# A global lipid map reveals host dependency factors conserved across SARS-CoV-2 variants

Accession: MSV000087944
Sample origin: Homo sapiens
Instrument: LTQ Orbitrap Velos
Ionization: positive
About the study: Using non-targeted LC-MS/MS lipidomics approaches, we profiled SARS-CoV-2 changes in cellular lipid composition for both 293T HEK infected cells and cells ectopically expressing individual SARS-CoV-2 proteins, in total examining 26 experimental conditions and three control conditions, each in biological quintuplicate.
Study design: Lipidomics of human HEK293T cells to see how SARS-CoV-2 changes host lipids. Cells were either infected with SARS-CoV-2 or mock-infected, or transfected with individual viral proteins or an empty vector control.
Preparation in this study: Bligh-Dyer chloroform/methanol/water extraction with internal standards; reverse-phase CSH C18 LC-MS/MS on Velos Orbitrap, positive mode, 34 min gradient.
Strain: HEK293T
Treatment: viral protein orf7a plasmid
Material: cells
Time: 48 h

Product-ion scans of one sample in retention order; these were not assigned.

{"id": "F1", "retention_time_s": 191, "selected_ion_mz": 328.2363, "peaks": [[117.1127, 999], [270.2098, 725], [311.3274, 455], [75.1077, 233], [175.1101, 214], [251.0416, 170], [138.1774, 161], [269.2601, 148], [284.1643, 110], [133.8485, 97]]}

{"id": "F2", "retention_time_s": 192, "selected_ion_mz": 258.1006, "peaks": [[258.0976, 999], [156.1390, 584]]}

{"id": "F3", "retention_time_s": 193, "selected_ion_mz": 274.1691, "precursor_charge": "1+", "peaks": [[172.1230, 999], [256.2647, 803], [239.2458, 501], [116.0676, 339], [204.2558, 317], [150.0208, 221], [196.0522, 160], [140.9693, 128], [246.1845, 51], [96.1097, 49]]}

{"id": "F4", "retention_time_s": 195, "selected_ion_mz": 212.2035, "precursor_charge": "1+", "peaks": [[136.1700, 999], [152.1308, 427], [194.2367, 337], [150.1266, 320], [100.1170, 267], [183.1871, 181], [179.2275, 92], [179.8721, 84], [153.1144, 74], [98.8648, 70]]}

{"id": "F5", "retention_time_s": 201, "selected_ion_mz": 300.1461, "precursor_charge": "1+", "peaks": [[283.1856, 999], [254.2884, 720], [268.3026, 320], [282.2151, 299], [264.1852, 138], [258.2446, 135], [172.1176, 101], [200.1899, 96], [98.0209, 80], [101.1333, 70]]}

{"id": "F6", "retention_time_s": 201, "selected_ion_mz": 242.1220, "peaks": [[242.1215, 999], [120.9180, 16], [217.7519, 16], [209.9844, 15], [164.1223, 15], [205.2269, 15], [153.1949, 13], [185.8450, 13], [146.8419, 12]]}

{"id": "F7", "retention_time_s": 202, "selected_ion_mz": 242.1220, "peaks": [[225.1570, 999], [224.1983, 308], [207.1859, 208], [181.1219, 109], [109.0396, 100], [200.1770, 61], [158.0772, 54], [210.2672, 48], [154.1076, 47]]}

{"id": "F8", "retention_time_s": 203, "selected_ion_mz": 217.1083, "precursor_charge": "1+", "peaks": [[155.1356, 999], [199.0644, 860], [173.1291, 771], [111.0462, 247], [176.0862, 92]]}

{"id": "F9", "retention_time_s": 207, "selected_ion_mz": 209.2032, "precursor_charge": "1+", "peaks": [[191.1096, 999], [177.0189, 521], [182.1830, 465], [151.1754, 171], [149.0294, 141], [85.0948, 109], [181.2172, 53]]}

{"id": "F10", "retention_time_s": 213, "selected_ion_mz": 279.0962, "peaks": [[195.0356, 999], [205.0244, 462], [177.2015, 424], [173.2207, 340], [133.1133, 321], [149.0300, 272], [261.1927, 142], [262.1291, 93], [258.3239, 89], [243.1994, 55]]}

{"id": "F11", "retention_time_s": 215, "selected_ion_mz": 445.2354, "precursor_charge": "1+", "peaks": [[429.1750, 999], [428.0296, 275], [362.9332, 187], [341.1921, 142], [437.1400, 120], [427.1534, 106], [385.0458, 90], [433.5243, 83], [407.2352, 52], [387.3507, 48]]}

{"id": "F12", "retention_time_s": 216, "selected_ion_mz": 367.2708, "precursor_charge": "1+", "peaks": [[283.2290, 999], [217.2308, 595], [133.1257, 388], [177.1228, 361], [221.1495, 185], [349.3374, 179], [279.3199, 165], [85.1020, 140], [129.1035, 127], [307.1267, 107]]}
